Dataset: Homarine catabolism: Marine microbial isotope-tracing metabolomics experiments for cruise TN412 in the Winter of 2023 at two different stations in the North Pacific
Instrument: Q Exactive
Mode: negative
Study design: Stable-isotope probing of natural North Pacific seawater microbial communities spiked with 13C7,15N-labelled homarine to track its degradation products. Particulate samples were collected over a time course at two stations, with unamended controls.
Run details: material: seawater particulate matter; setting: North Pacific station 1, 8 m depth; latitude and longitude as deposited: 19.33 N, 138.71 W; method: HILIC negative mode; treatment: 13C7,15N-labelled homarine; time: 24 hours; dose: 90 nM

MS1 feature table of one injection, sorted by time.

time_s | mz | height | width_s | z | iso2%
999 | 134.894 | 1.2e5 | 33 | - | -
1000 | 258.882 | 5.9e4 | 39 | - | -
1001 | 129.018 | 3.3e4 | 5 | - | -
1002 | 195.906 | 4.8e4 | 8 | - | -
1003 | 117.018 | 3.8e4 | 6 | - | -
1004 | 151.039 | 4.2e4 | 88 | - | -
1004 | 93.017 | 2.9e4 | 7 | - | -
1005 | 237.124 | 6.5e4 | 44 | - | -
1005 | 112.984 | 3.8e4 | 75 | - | -
1005 | 254.856 | 3.2e4 | 6 | - | -
1005 | 172.957 | 3.1e4 | 17 | - | -
1006 | 364.846 | 3.0e4 | 15 | - | -
1007 | 106.040 | 2.7e5 | 5 | - | -
1007 | 61.017 | 1.5e5 | 6 | - | -
1007 | 140.965 | 3.8e4 | 22 | - | -
1007 | 136.939 | 3.4e4 | 10 | - | -
1007 | 144.975 | 2.3e4 | 9 | - | -
1008 | 109.040 | 8.8e4 | 6 | - | -
1009 | 61.036 | 7.3e4 | 43 | - | -
1009 | 129.055 | 4.5e4 | 50 | - | -
1010 | 122.967 | 1.6e5 | 39 | - | -
1010 | 212.132 | 5.4e4 | 63 | - | -
1010 | 98.966 | 4.5e4 | 30 | - | -
1010 | 211.278 | 3.8e4 | 49 | - | -
1011 | 61.027 | 8.1e4 | 20 | - | -
1011 | 283.629 | 4.0e4 | 31 | - | -
1011 | 165.019 | 3.0e4 | 8 | - | -
1012 | 65.013 | 6.4e4 | 40 | - | -
1012 | 86.024 | 4.6e4 | 12 | - | -
1012 | 256.236 | 4.5e4 | 66 | - | -
1012 | 143.915 | 3.3e4 | 4 | - | -
1013 | 114.935 | 2.7e4 | 9 | - | -
1014 | 196.931 | 3.3e4 | 7 | - | -
1014 | 324.854 | 3.2e4 | 17 | - | -
1014 | 254.857 | 2.8e4 | 10 | - | -
1015 | 235.121 | 3.2e4 | 13 | - | -
1017 | 157.011 | 3.7e4 | 33 | - | -
1017 | 110.939 | 2.9e4 | 11 | - | -
1017 | 99.044 | 2.2e4 | 7 | - | -
1018 | 141.000 | 1.0e5 | 50 | - | -
1019 | 146.024 | 4.6e4 | 63 | - | -
1019 | 96.976 | 3.3e4 | 29 | - | -
1020 | 158.993 | 3.6e4 | 8 | - | -
1022 | 80.916 | 3.9e4 | 14 | - | -
1022 | 136.940 | 2.4e4 | 12 | - | -
1023 | 106.040 | 1.8e5 | 7 | - | -
1023 | 107.035 | 5.5e4 | 5 | - | -
1024 | 109.040 | 7.1e4 | 11 | - | -
1024 | 143.070 | 3.2e4 | 12 | - | -
1024 | 93.017 | 3.0e4 | 15 | - | -
1025 | 78.918 | 3.2e4 | 12 | - | -
1026 | 169.098 | 5.3e4 | 87 | - | -
1027 | 330.871 | 3.1e4 | 9 | - | -
1027 | 200.957 | 2.8e4 | 18 | - | -
1028 | 117.928 | 2.5e5 | 79 | - | -
1028 | 195.906 | 3.4e4 | 12 | - | -
1028 | 226.932 | 2.6e4 | 18 | - | -
1028 | 87.019 | 2.5e4 | 9 | - | -
1029 | 61.027 | 5.6e4 | 27 | - | -
1029 | 244.875 | 2.4e4 | 8 | - | -
1031 | 144.974 | 2.5e4 | 11 | - | -
1033 | 122.966 | 1.4e5 | 23 | - | -
1035 | 114.935 | 2.9e4 | 26 | - | -
1036 | 98.965 | 3.9e4 | 7 | - | -
1037 | 61.002 | 1.8e5 | 7 | - | -
1038 | 314.886 | 2.4e4 | 15 | - | -
1039 | 80.011 | 4.9e4 | 43 | - | -
1039 | 244.875 | 3.1e4 | 8 | - | -
1040 | 98.966 | 3.5e4 | 27 | - | -
1042 | 246.930 | 2.5e4 | 6 | - | -
1043 | 211.278 | 3.8e4 | 21 | - | -
1043 | 135.035 | 2.7e4 | 6 | - | -
1046 | 195.906 | 2.5e4 | 9 | - | -
1047 | 61.027 | 5.8e4 | 29 | - | -
1047 | 96.976 | 3.7e4 | 21 | - | -
1048 | 212.019 | 4.3e4 | 8 | - | -
1049 | 235.121 | 3.9e4 | 12 | - | -
1049 | 124.072 | 2.6e4 | 18 | - | -
1049 | 123.901 | 2.0e4 | 5 | - | -
1050 | 165.019 | 2.3e5 | 10 | - | -
1050 | 328.879 | 4.5e4 | 62 | - | -
1050 | 115.920 | 3.1e4 | 27 | - | -
1051 | 121.028 | 1.5e5 | 72 | - | -
1051 | 244.906 | 5.3e4 | 19 | - | -
1051 | 238.891 | 3.1e4 | 10 | - | -
1051 | 339.904 | 2.4e4 | 7 | - | -
1052 | 106.040 | 1.8e5 | 4 | - | -
1054 | 214.081 | 1.6e5 | 6 | - | -
1054 | 176.941 | 2.7e4 | 10 | - | -
1055 | 200.957 | 3.9e4 | 23 | - | -
1057 | 199.170 | 4.2e4 | 10 | - | -
1057 | 134.984 | 3.2e4 | 13 | - | -
1059 | 136.940 | 2.6e4 | 9 | - | -
1060 | 61.115 | 1.8e5 | 16 | - | -
1060 | 61.002 | 1.4e5 | 5 | - | -
1060 | 212.876 | 4.8e4 | 25 | - | -
1062 | 214.080 | 2.3e5 | 52 | - | -
1062 | 141.000 | 1.3e5 | 62 | - | -
1062 | 99.925 | 1.0e5 | 33 | - | -
1062 | 112.998 | 6.5e4 | 25 | - | -
1062 | 93.018 | 5.9e4 | 9 | - | -
1062 | 138.910 | 5.1e4 | 42 | - | -
1062 | 211.278 | 4.9e4 | 13 | - | -
1062 | 210.059 | 1.4e5 | 15 | - | -
1062 | 61.027 | 7.7e4 | 14 | - | -
1062 | 148.112 | 6.0e4 | 51 | - | -
1062 | 102.055 | 4.2e4 | 44 | - | -
1063 | 134.894 | 1.7e5 | 16 | - | -
1063 | 112.984 | 4.8e4 | 43 | - | -
1063 | 87.008 | 4.6e4 | 100 | - | -
1063 | 114.935 | 3.1e4 | 18 | - | -
1064 | 61.017 | 1.4e5 | 12 | - | -
1064 | 82.960 | 3.1e4 | 9 | - | -
1065 | 194.905 | 2.5e5 | 26 | - | -
1065 | 178.902 | 6.3e4 | 24 | - | -
1065 | 204.913 | 5.0e4 | 119 | - | -
1065 | 93.019 | 5.0e4 | 11 | - | -
1066 | 199.170 | 4.8e4 | 15 | - | -
1067 | 114.933 | 1.5e5 | 25 | - | -
1067 | 65.013 | 5.8e4 | 26 | - | -
1067 | 195.906 | 5.6e4 | 10 | - | -
1069 | 118.926 | 9.8e4 | 14 | - | -
1069 | 146.097 | 2.6e4 | 8 | - | -
1070 | 157.011 | 4.5e4 | 38 | - | -
1070 | 117.018 | 3.5e4 | 8 | - | -
1071 | 214.080 | 2.1e5 | 164 | - | -
1072 | 106.040 | 2.3e5 | 4 | - | -
1072 | 283.638 | 5.5e4 | 263 | - | -
1072 | 116.959 | 2.8e4 | 14 | - | -
1072 | 143.070 | 2.7e4 | 7 | - | -
1073 | 212.132 | 6.2e4 | 151 | - | -
1073 | 283.629 | 4.7e4 | 15 | - | -
1073 | 146.965 | 3.4e4 | 6 | - | -
1073 | 235.121 | 3.2e4 | 5 | - | -
1074 | 115.920 | 3.9e4 | 50 | - | -
1076 | 140.965 | 3.8e4 | 53 | - | -
1077 | 212.017 | 6.3e4 | 194 | - | -
1078 | 74.993 | 6.8e4 | 136 | - | -
1078 | 134.985 | 4.5e4 | 16 | - | -
1080 | 88.987 | 4.3e4 | 40 | - | -
1080 | 132.056 | 3.9e4 | 11 | - | -
1081 | 256.236 | 4.4e4 | 15 | - | -
1082 | 109.040 | 9.5e4 | 7 | - | -
1082 | 156.920 | 2.1e4 | 10 | - | -
1083 | 61.005 | 5.7e4 | 8 | - | -
1084 | 112.936 | 2.4e5 | 13 | - | -
1084 | 222.915 | 1.4e5 | 135 | - | -
1084 | 211.278 | 3.5e4 | 8 | - | -
1084 | 244.906 | 3.2e4 | 9 | - | -
1085 | 117.018 | 4.9e4 | 11 | - | -
1085 | 314.886 | 4.2e4 | 7 | - | -
1085 | 98.965 | 3.6e4 | 14 | - | -
1087 | 156.939 | 3.8e4 | 22 | - | -
1087 | 334.896 | 3.4e4 | 6 | - | -
1088 | 258.882 | 4.1e4 | 23 | - | -
1089 | 61.027 | 6.8e4 | 22 | - | -
1089 | 226.931 | 3.1e4 | 11 | - | -
1089 | 90.009 | 2.8e4 | 17 | - | -
1091 | 61.036 | 7.3e4 | 16 | - | -
1091 | 283.629 | 4.3e4 | 43 | - | -
1091 | 102.055 | 4.1e4 | 6 | - | -
1091 | 136.891 | 1.7e5 | 7 | - | -
1092 | 61.017 | 4.1e4 | 9 | - | -
1093 | 166.957 | 2.8e5 | 4 | - | -
1093 | 228.932 | 2.6e5 | 5 | - | -
1093 | 98.955 | 2.6e5 | 4 | - | -
1093 | 224.906 | 2.6e5 | 4 | - | -
1093 | 80.916 | 1.8e5 | 7 | - | -
1093 | 78.918 | 1.8e5 | 4 | - | -
1093 | 80.011 | 1.4e5 | 4 | - | -
1093 | 264.899 | 1.3e5 | 5 | - | -
1093 | 334.897 | 1.3e5 | 4 | - | -
1093 | 144.975 | 1.2e5 | 5 | - | -
1093 | 294.904 | 1.2e5 | 6 | - | -
1093 | 238.891 | 5.4e4 | 8 | - | -
1093 | 124.075 | 2.2e4 | 8 | - | -
1094 | 81.045 | 2.9e4 | 8 | - | -
1095 | 337.906 | 5.6e4 | 16 | - | -
1096 | 276.901 | 3.5e4 | 7 | - | -
1098 | 146.024 | 4.5e4 | 28 | - | -
1098 | 102.055 | 2.6e4 | 7 | - | -
1099 | 212.876 | 4.4e4 | 18 | - | -
1099 | 314.886 | 4.1e4 | 28 | - | -
1099 | 124.078 | 3.1e4 | 24 | - | -
1100 | 116.959 | 3.2e4 | 9 | - | -
1100 | 114.935 | 2.8e4 | 17 | - | -
1101 | 214.082 | 1.7e5 | 7 | - | -
1101 | 354.879 | 3.2e4 | 9 | - | -
1101 | 256.891 | 2.9e4 | 16 | - | -
1101 | 190.942 | 2.6e4 | 17 | - | -
1102 | 258.882 | 3.1e4 | 17 | - | -
1103 | 96.976 | 2.9e4 | 24 | - | -
1104 | 61.027 | 7.8e4 | 15 | - | -
1104 | 110.939 | 4.2e4 | 10 | - | -
1105 | 165.019 | 2.6e4 | 9 | - | -
1106 | 83.024 | 1.6e5 | 19 | - | -
1106 | 224.930 | 5.4e4 | 20 | - | -
1106 | 98.966 | 3.2e4 | 46 | - | -
1106 | 68.013 | 1.3e5 | 12 | - | -
1106 | 92.024 | 1.1e5 | 8 | - | -
1106 | 163.062 | 7.1e4 | 20 | - | -
1106 | 122.035 | 6.1e4 | 21 | - | -
1106 | 82.040 | 6.1e4 | 13 | - | -
1106 | 328.925 | 5.4e4 | 79 | - | -
1106 | 169.098 | 4.8e4 | 49 | - | -
1106 | 111.055 | 4.7e4 | 7 | - | -
1106 | 108.019 | 3.6e4 | 10 | - | -
1108 | 80.916 | 4.6e4 | 18 | - | -
1108 | 136.948 | 3.3e4 | 7 | - | -
1108 | 160.964 | 2.5e4 | 16 | - | -
1108 | 116.959 | 2.4e4 | 5 | - | -
1109 | 254.919 | 8.0e4 | 105 | - | -
1109 | 99.019 | 2.9e4 | 6 | - | -
1110 | 123.055 | 5.1e4 | 22 | - | -
1110 | 146.965 | 3.1e4 | 16 | - | -
1111 | 109.040 | 2.6e5 | 9 | - | -
1111 | 134.035 | 6.1e4 | 16 | - | -
1111 | 199.170 | 5.3e4 | 14 | - | -
1111 | 107.024 | 4.3e4 | 12 | - | -
1111 | 111.019 | 3.7e4 | 9 | - | -
1112 | 91.029 | 1.7e5 | 17 | - | -
1112 | 150.066 | 7.2e4 | 8 | - | -
1112 | 175.062 | 4.5e4 | 23 | - | -
1113 | 226.931 | 2.7e4 | 8 | - | -
1115 | 114.019 | 2.4e4 | 8 | - | -
1116 | 107.035 | 2.1e5 | 7 | - | -
1116 | 132.056 | 1.5e5 | 7 | - | -
1116 | 105.045 | 8.7e4 | 17 | - | -
1116 | 120.056 | 8.4e4 | 13 | - | -
1116 | 130.040 | 8.0e4 | 19 | - | -
1116 | 121.051 | 6.8e4 | 15 | - | -
1116 | 90.009 | 5.8e4 | 16 | - | -
1116 | 131.035 | 5.4e4 | 27 | - | -
1117 | 266.929 | 4.1e4 | 29 | - | -
1117 | 129.055 | 4.1e4 | 31 | - | -
1118 | 95.979 | 4.3e4 | 54 | - | -
1118 | 146.024 | 3.8e4 | 29 | - | -
1118 | 165.019 | 2.7e4 | 8 | - | -
1119 | 112.984 | 4.2e4 | 83 | - | -
1119 | 137.035 | 3.5e4 | 12 | - | -
1120 | 140.965 | 4.0e4 | 35 | - | -
1121 | 137.940 | 2.2e5 | 63 | 1 | 21
1121 | 61.002 | 1.7e5 | 8 | - | -
1121 | 141.000 | 1.0e5 | 20 | - | -
1121 | 178.902 | 5.3e4 | 10 | - | -
1121 | 235.121 | 3.3e4 | 11 | - | -
1121 | 78.918 | 2.3e4 | 8 | - | -
1122 | 184.937 | 1.1e5 | 46 | - | -
1122 | 151.039 | 3.5e4 | 23 | - | -
1124 | 328.879 | 4.4e4 | 25 | - | -
1124 | 102.055 | 4.3e4 | 31 | - | -
1125 | 88.987 | 3.1e4 | 8 | - | -
1126 | 61.004 | 6.3e4 | 6 | - | -
1126 | 180.958 | 4.8e4 | 39 | - | -
1127 | 99.019 | 2.8e4 | 13 | - | -
1127 | 114.935 | 2.8e4 | 8 | - | -
1127 | 82.960 | 2.6e4 | 4 | - | -
1128 | 61.005 | 5.7e4 | 15 | - | -
1128 | 95.024 | 5.2e4 | 49 | - | -
1128 | 117.018 | 4.8e4 | 8 | - | -
1128 | 224.930 | 3.9e4 | 17 | - | -
1128 | 354.879 | 3.4e4 | 15 | - | -
1129 | 283.629 | 3.8e4 | 28 | - | -
1129 | 290.903 | 3.4e4 | 5 | - | -
1130 | 262.908 | 8.6e4 | 15 | - | -
1130 | 134.985 | 5.4e4 | 45 | - | -
1130 | 124.051 | 3.9e4 | 9 | - | -
1131 | 154.959 | 8.6e4 | 77 | - | -
1131 | 140.965 | 4.8e4 | 15 | - | -
1132 | 61.027 | 7.2e4 | 16 | - | -
1132 | 109.941 | 5.9e4 | 29 | - | -
1132 | 129.055 | 4.9e4 | 42 | - | -
1133 | 250.948 | 9.7e4 | 25 | - | -
1133 | 121.051 | 7.0e4 | 8 | - | -
1133 | 211.278 | 4.5e4 | 98 | - | -
1133 | 159.067 | 3.6e4 | 18 | - | -
1133 | 171.067 | 3.5e4 | 9 | - | -
1133 | 80.916 | 3.3e4 | 21 | - | -
1134 | 152.917 | 3.8e4 | 18 | - | -
1135 | 141.000 | 9.5e4 | 4 | - | -
1135 | 190.942 | 3.0e4 | 25 | - | -
1135 | 117.018 | 2.8e4 | 8 | - | -
1136 | 136.051 | 7.8e4 | 17 | - | -
1136 | 82.040 | 4.6e4 | 27 | - | -
1136 | 138.066 | 3.4e4 | 8 | - | -
1136 | 157.051 | 3.3e4 | 11 | - | -
1137 | 156.939 | 3.9e4 | 23 | - | -
1137 | 294.904 | 3.6e4 | 11 | - | -
1137 | 178.902 | 4.3e4 | 13 | - | -
1137 | 143.070 | 4.2e4 | 17 | - | -
1137 | 95.979 | 4.1e4 | 65 | - | -
1137 | 256.891 | 3.0e4 | 13 | - | -
1138 | 176.941 | 4.5e4 | 8 | - | -
1138 | 114.935 | 2.0e4 | 8 | - | -
1140 | 214.081 | 1.8e5 | 21 | - | -
1140 | 186.933 | 4.8e4 | 36 | - | -
1141 | 107.043 | 3.9e4 | 26 | - | -
1142 | 61.027 | 7.8e4 | 5 | - | -
1143 | 82.029 | 8.2e4 | 8 | - | -
1143 | 122.035 | 6.8e4 | 19 | - | -
1143 | 110.035 | 5.4e4 | 9 | - | -
1143 | 237.124 | 5.1e4 | 89 | - | -
1143 | 123.055 | 4.9e4 | 19 | - | -
1143 | 146.024 | 3.4e4 | 6 | - | -
1145 | 141.001 | 1.1e5 | 164 | - | -
1145 | 146.920 | 6.8e4 | 15 | - | -
1145 | 102.055 | 3.9e4 | 13 | - | -
1145 | 98.966 | 3.4e4 | 6 | - | -
1147 | 502.749 | 3.1e4 | 8 | - | -
1148 | 114.933 | 1.1e5 | 13 | - | -
1148 | 261.862 | 8.7e4 | 12 | - | -
1148 | 294.849 | 6.5e4 | 15 | - | -
1148 | 216.853 | 5.1e4 | 12 | - | -
1148 | 560.703 | 3.2e4 | 4 | - | -
1149 | 268.856 | 9.9e4 | 12 | - | -
1149 | 250.871 | 9.7e4 | 9 | - | -
1149 | 403.793 | 7.9e4 | 9 | - | -
1149 | 536.844 | 6.6e4 | 8 | - | -
1149 | 524.731 | 6.5e4 | 11 | - | -
1149 | 276.848 | 6.4e4 | 11 | - | -
1149 | 271.865 | 5.4e4 | 10 | - | -
1149 | 103.998 | 3.4e4 | 49 | - | -
1150 | 478.791 | 2.4e5 | 8 | - | -
1150 | 78.958 | 2.4e5 | 13 | - | -
1150 | 500.773 | 1.9e5 | 8 | - | -
1150 | 358.838 | 1.7e5 | 15 | - | -
1150 | 522.755 | 1.5e5 | 9 | - | -
1150 | 240.896 | 1.0e5 | 8 | - | -
1150 | 316.831 | 9.5e4 | 17 | - | -
1150 | 257.865 | 9.5e4 | 6 | - | -
1150 | 546.713 | 8.0e4 | 9 | - | -
1150 | 360.846 | 5.9e4 | 20 | - | -
1150 | 414.784 | 5.2e4 | 8 | - | -
1150 | 276.839 | 4.8e4 | 11 | - | -
1150 | 560.802 | 3.1e4 | 7 | - | -
1150 | 299.843 | 3.1e4 | 7 | - | -
1151 | 320.853 | 1.1e5 | 16 | - | -
1151 | 322.848 | 9.0e4 | 17 | - | -
1151 | 107.024 | 5.4e4 | 33 | - | -
1151 | 134.035 | 4.9e4 | 36 | - | -
1151 | 382.802 | 4.8e4 | 20 | - | -
1151 | 582.784 | 3.7e4 | 8 | - | -
1151 | 143.070 | 3.0e4 | 11 | - | -
1151 | 380.821 | 3.0e4 | 8 | - | -
1152 | 544.737 | 6.1e4 | 12 | - | -
1152 | 388.820 | 5.6e4 | 21 | - | -
1152 | 279.847 | 5.0e4 | 11 | - | -
1153 | 159.067 | 3.5e4 | 8 | - | -
1153 | 338.818 | 3.0e4 | 5 | - | -
1153 | 61.115 | 1.8e5 | 15 | - | -
1153 | 298.830 | 4.6e4 | 10 | - | -
1153 | 157.011 | 3.9e4 | 16 | - | -
1154 | 118.040 | 5.6e4 | 20 | - | -
1154 | 90.009 | 3.2e4 | 10 | - | -
1155 | 148.051 | 5.6e4 | 15 | - | -
1156 | 80.011 | 3.7e4 | 7 | - | -
1156 | 143.915 | 3.6e4 | 27 | - | -
1157 | 115.920 | 3.6e4 | 19 | - | -
1159 | 61.027 | 6.5e4 | 14 | - | -
1159 | 156.939 | 3.0e4 | 7 | - | -
1160 | 88.987 | 3.2e4 | 13 | - | -
1160 | 266.929 | 3.1e4 | 9 | - | -
1161 | 152.917 | 3.5e4 | 17 | - | -
1161 | 116.958 | 2.2e4 | 5 | - | -
1162 | 199.170 | 3.0e4 | 5 | - | -
1163 | 160.964 | 3.7e4 | 35 | - | -
1164 | 120.971 | 1.6e5 | 105 | - | -
1164 | 76.969 | 7.8e4 | 25 | - | -
1164 | 328.925 | 5.0e4 | 77 | - | -
1164 | 163.062 | 3.3e4 | 7 | - | -
1166 | 61.002 | 1.1e5 | 10 | - | -
1166 | 328.879 | 4.3e4 | 25 | - | -
1166 | 140.965 | 3.5e4 | 25 | - | -
1168 | 169.098 | 4.6e4 | 72 | - | -
1168 | 244.906 | 2.9e4 | 12 | - | -
1168 | 256.891 | 2.6e4 | 5 | - | -
1169 | 156.939 | 3.8e4 | 49 | - | -
1169 | 98.966 | 3.7e4 | 24 | - | -
1170 | 214.081 | 1.5e5 | 6 | - | -
1170 | 165.019 | 3.3e4 | 12 | - | -
1172 | 256.236 | 3.5e4 | 13 | - | -
1175 | 120.056 | 7.0e4 | 6 | - | -
1175 | 105.045 | 5.9e4 | 6 | - | -
1175 | 130.040 | 5.6e4 | 5 | - | -
1175 | 121.051 | 5.6e4 | 4 | - | -
1175 | 118.040 | 4.8e4 | 7 | - | -
1175 | 93.008 | 3.6e4 | 8 | - | -
1176 | 74.993 | 7.1e4 | 52 | - | -
1176 | 114.019 | 2.1e4 | 6 | - | -
1178 | 61.002 | 1.0e5 | 7 | - | -
1178 | 276.901 | 2.8e4 | 7 | - | -
1180 | 180.958 | 5.1e4 | 19 | - | -
1182 | 115.920 | 3.3e4 | 22 | - | -
1183 | 61.027 | 6.5e4 | 22 | - | -
1183 | 116.959 | 3.1e4 | 8 | - | -
1185 | 61.036 | 6.9e4 | 12 | - | -
1185 | 283.629 | 3.8e4 | 39 | - | -
1185 | 151.039 | 4.3e4 | 29 | - | -
1185 | 78.918 | 2.9e4 | 7 | - | -
1186 | 99.925 | 6.4e4 | 22 | - | -
